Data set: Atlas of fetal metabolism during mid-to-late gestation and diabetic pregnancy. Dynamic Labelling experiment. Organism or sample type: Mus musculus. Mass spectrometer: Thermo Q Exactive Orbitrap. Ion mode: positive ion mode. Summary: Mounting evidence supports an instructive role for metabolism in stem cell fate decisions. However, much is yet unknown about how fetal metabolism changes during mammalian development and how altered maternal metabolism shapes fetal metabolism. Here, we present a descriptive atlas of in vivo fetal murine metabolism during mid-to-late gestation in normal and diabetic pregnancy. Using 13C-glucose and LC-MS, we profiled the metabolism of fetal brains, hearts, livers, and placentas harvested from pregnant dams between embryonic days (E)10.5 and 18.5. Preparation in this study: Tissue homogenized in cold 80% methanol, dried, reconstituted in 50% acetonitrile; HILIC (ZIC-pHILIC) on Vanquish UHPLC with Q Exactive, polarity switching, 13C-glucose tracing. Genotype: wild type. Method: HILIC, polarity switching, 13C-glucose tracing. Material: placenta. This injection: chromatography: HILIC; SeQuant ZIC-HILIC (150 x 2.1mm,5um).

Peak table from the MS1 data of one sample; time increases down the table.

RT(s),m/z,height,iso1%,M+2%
714,413.1631,2.1e4,-,-
714,710.2192,1.9e4,-,-
714,385.0278,1.9e4,-,-
714,509.1941,1.8e4,-,-
714,709.9322,1.8e4,-,-
714,273.0678,1.8e4,-,-
714,212.0781,1.7e4,-,-
714,289.0529,1.5e4,-,-
714,280.0960,1.3e4,-,-
714,225.0899,9.5e3,-,-
714,212.0756,9.3e3,-,-
714,670.1008,8.6e3,-,-
714,94.0655,7.6e3,-,-
714,247.0427,7.5e3,-,-
714,354.2094,7.4e3,-,-
714,133.1010,5.9e3,-,-
714,238.1795,5.5e3,-,-
714,144.1382,5.1e3,-,-
714,332.1847,4.9e3,-,-
714,183.1379,4.6e3,-,-
717,148.1098,7.5e4,-,-
717,147.1188,5.3e4,-,-
717,185.0685,4.6e4,-,-
717,101.1077,4.6e4,-,-
717,213.0939,4.3e4,-,-
717,423.1818,3.9e4,-,-
717,527.2507,3.5e4,-,-
717,174.1236,3.3e4,-,-
717,402.1637,3.1e4,-,-
717,363.0457,2.9e4,-,-
717,131.0832,2.1e4,-,-
717,147.1205,1.8e4,-,-
717,311.0347,1.8e4,-,-
717,152.0682,1.3e4,-,-
717,130.0930,1.3e4,-,-
717,285.0688,1.2e4,-,-
717,111.0919,1.2e4,-,-
717,399.1555,1.2e4,-,-
717,212.1278,1.0e4,-,-
717,170.0918,9.4e3,-,-
